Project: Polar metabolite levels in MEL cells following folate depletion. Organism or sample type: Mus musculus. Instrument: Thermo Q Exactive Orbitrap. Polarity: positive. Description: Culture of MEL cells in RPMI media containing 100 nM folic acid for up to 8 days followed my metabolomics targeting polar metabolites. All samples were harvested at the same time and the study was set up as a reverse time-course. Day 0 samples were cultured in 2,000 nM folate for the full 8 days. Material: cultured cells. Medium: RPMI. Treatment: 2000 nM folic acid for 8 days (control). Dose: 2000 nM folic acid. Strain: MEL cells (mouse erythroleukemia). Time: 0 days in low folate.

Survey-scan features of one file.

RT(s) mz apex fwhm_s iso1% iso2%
516 80.948 1.0e5 21 - -
516 288.055 1.0e5 5 - -
516 312.986 9.4e4 9 - -
516 140.995 8.8e4 11 - -
516 220.064 8.5e4 9 - -
516 162.040 7.9e4 16 - -
516 160.181 7.7e4 16 - -
516 264.119 7.4e4 7 - -
516 213.094 7.3e4 14 - -
516 355.368 5.8e4 16 - -
517 258.044 6.1e5 7 - -
517 256.102 7.9e4 9 - -
517 336.022 7.6e4 7 - -
517 364.053 5.7e4 5 - -
518 156.029 7.5e5 23 - -
518 190.035 7.3e5 25 - -
518 191.066 4.5e5 27 - -
518 314.034 2.9e5 13 - -
518 313.983 2.4e5 10 - -
518 144.029 2.4e5 21 - -
518 322.106 2.3e5 9 15 -
518 308.091 2.2e5 23 - -
518 173.056 2.0e5 21 - -
518 332.045 1.4e5 10 - -
518 155.070 1.4e5 9 - -
518 128.034 1.2e5 16 - -
518 359.092 1.1e5 9 - -
518 203.066 1.0e5 23 - -
518 313.050 8.7e4 13 - -
518 221.077 8.7e4 14 - -
518 236.113 8.7e4 14 - -
518 296.024 8.4e4 13 - -
518 196.007 7.5e4 16 - -
518 219.097 7.2e4 14 - -
518 234.108 6.8e4 18 - -
518 170.958 6.7e4 16 - -
518 189.051 6.7e4 16 - -
518 307.026 5.8e4 7 - -
518 222.030 5.8e4 9 - -
518 341.081 5.4e4 7 - -
519 330.102 3.2e5 16 - -
519 346.124 1.0e5 13 - -
519 313.038 7.5e4 10 - -
521 168.961 1.0e5 14 - -
521 175.024 7.7e4 11 - -
521 117.954 7.0e4 11 - -
522 474.103 8.4e4 11 - -
523 148.060 7.5e5 27 - -
523 360.140 3.9e5 15 14 -
523 301.074 2.8e5 15 - -
523 230.113 1.8e5 14 - -
523 226.055 1.3e5 16 - -
523 248.113 1.1e5 11 - -
523 362.101 7.9e4 9 - -
524 276.191 7.8e5 13 20 -
524 329.105 8.3e4 14 - -
525 181.037 5.1e5 18 - -
525 332.146 2.7e5 12 - -
525 79.006 2.4e5 14 - -
525 716.024 1.8e5 16 - -
525 234.041 1.5e5 9 - -
525 157.013 1.4e5 11 - -
525 343.005 1.3e5 16 - -
525 75.100 1.2e5 81 - -
525 236.057 9.9e4 11 - -
525 418.552 8.0e4 9 - -
525 166.071 7.5e4 14 - -
525 350.120 7.2e4 11 - -
525 291.037 6.4e4 7 - -
525 158.981 5.8e4 16 - -
525 346.999 5.6e4 9 - -
526 337.160 1.1e5 13 - -
526 380.048 9.3e4 11 - -
526 398.109 7.0e4 14 - -
526 415.211 7.0e4 40 - -
527 228.071 6.3e5 23 - -
527 102.055 2.8e5 7 - -
527 152.983 2.2e5 16 - -
527 215.066 1.2e5 14 - -
527 452.044 1.2e5 10 - -
527 345.002 1.1e5 13 - -
527 410.073 8.6e4 5 - -
527 347.953 7.7e4 7 - -
527 131.053 7.0e4 11 - -
527 337.050 6.9e4 11 - -
527 291.640 6.6e4 8 - -
527 341.008 6.2e4 14 - -
527 392.011 6.0e4 14 - -
527 310.310 6.0e4 18 - -
527 428.084 5.4e4 5 - -
527 458.237 5.3e4 18 - -
529 349.117 4.7e5 48 - -
530 607.060 3.4e5 11 - -
530 344.041 3.2e5 19 - -
530 122.027 2.5e5 14 - -
530 269.976 1.7e5 9 - -
530 366.132 1.2e5 7 - -
530 378.056 1.2e5 5 - -
530 466.057 1.2e5 11 - -
530 341.044 1.1e5 14 - -
530 355.171 9.3e4 7 - -
530 286.110 8.9e4 9 - -
532 503.051 5.8e5 10 - -
532 86.096 4.7e5 9 - -
532 605.061 4.4e5 16 - -
532 79.229 3.9e5 14 - -
532 79.451 3.4e5 20 - -
532 550.062 3.4e5 14 - -
532 163.060 3.3e5 11 - -
532 292.102 3.2e5 16 - -
532 71.072 3.1e5 9 - -
532 660.062 3.0e5 14 - -
532 662.060 2.5e5 16 - -
532 609.055 2.4e5 11 - -
532 115.957 2.2e5 11 - -
532 330.139 2.1e5 12 - -
532 79.671 2.0e5 11 - -
532 449.047 1.8e5 7 - -
532 339.047 1.7e5 10 - -
533 395.047 5.1e5 16 - -
534 74.060 6.8e5 11 - -
534 552.059 6.4e5 16 - -
534 450.047 5.4e5 15 - -
534 85.028 5.2e5 11 - -
534 553.059 4.3e5 14 - -
534 111.008 3.9e5 20 - -
534 273.087 2.3e5 11 - -
534 84.044 2.2e5 9 - -
534 475.149 1.8e5 5 - -
534 397.044 1.7e5 12 - -
536 71.073 7.7e5 9 - -
536 164.085 7.7e5 16 - -
536 414.064 6.4e5 9 - -
536 389.056 5.4e5 17 - -
536 447.050 3.2e5 11 - -
536 79.228 3.1e5 14 - -
536 258.059 2.6e5 11 - -
538 526.699 3.7e5 9 - -
539 768.120 6.9e5 14 - -
539 304.586 6.2e5 7 - -
539 133.063 5.5e5 14 - -
539 154.046 5.4e5 11 - -
539 573.158 5.3e5 9 - -
539 518.038 4.9e5 4 - -
539 166.063 4.9e5 14 - -
539 549.136 4.1e5 7 - -
539 314.090 4.0e5 9 - -
539 384.065 3.0e5 8 - -
539 530.191 2.8e5 7 - -
540 261.174 6.4e5 14 - -
540 318.077 5.9e5 9 - -
540 401.639 4.9e5 8 - -
540 457.125 3.8e5 9 - -
540 422.050 3.7e5 9 - -
540 457.140 3.6e5 9 - -
540 388.080 2.8e5 7 - -
541 343.153 7.1e5 8 - -
541 469.197 6.0e5 6 - -
541 522.202 5.8e5 6 - -
541 72.081 4.9e5 25 - -
541 135.096 4.5e5 9 - -
541 524.136 4.4e5 7 - -
541 256.201 4.2e5 7 - -
541 132.106 3.6e5 16 - -
541 468.140 3.0e5 8 - -
541 411.136 2.2e5 7 - -
541 321.106 2.2e5 5 - -
542 386.168 4.2e5 7 - -
543 172.133 3.2e5 25 - -
543 260.041 3.0e5 7 - -
543 190.035 2.5e5 36 - -
543 320.115 2.2e5 7 - -
543 258.164 1.8e5 7 - -
543 332.034 1.3e5 7 - -
545 696.142 6.4e5 32 - -
545 405.208 6.0e5 15 24 -
545 83.060 3.9e5 11 - -
545 194.077 3.4e5 9 - -
545 230.096 2.1e5 11 - -
545 369.127 1.9e5 7 - -
545 91.052 1.5e5 9 - -
545 427.389 1.5e5 6 - -
545 433.331 1.3e5 34 - -
545 340.153 1.2e5 5 - -
545 301.074 1.0e5 6 - -
547 258.051 7.2e4 7 - -
547 257.969 6.9e4 13 - -
548 132.077 5.5e5 9 - -
548 323.108 9.7e4 5 - -
548 328.186 9.1e4 5 - -
548 428.275 8.1e4 11 - -
548 460.240 6.7e4 7 - -
548 361.135 6.6e4 9 - -
549 335.094 8.9e4 9 - -
549 399.187 5.8e4 11 - -
550 214.032 6.0e5 9 - -
550 123.040 5.5e5 23 - -
550 370.052 4.5e5 9 20 -
550 89.107 3.6e5 18 - -
550 225.072 3.3e5 30 - -
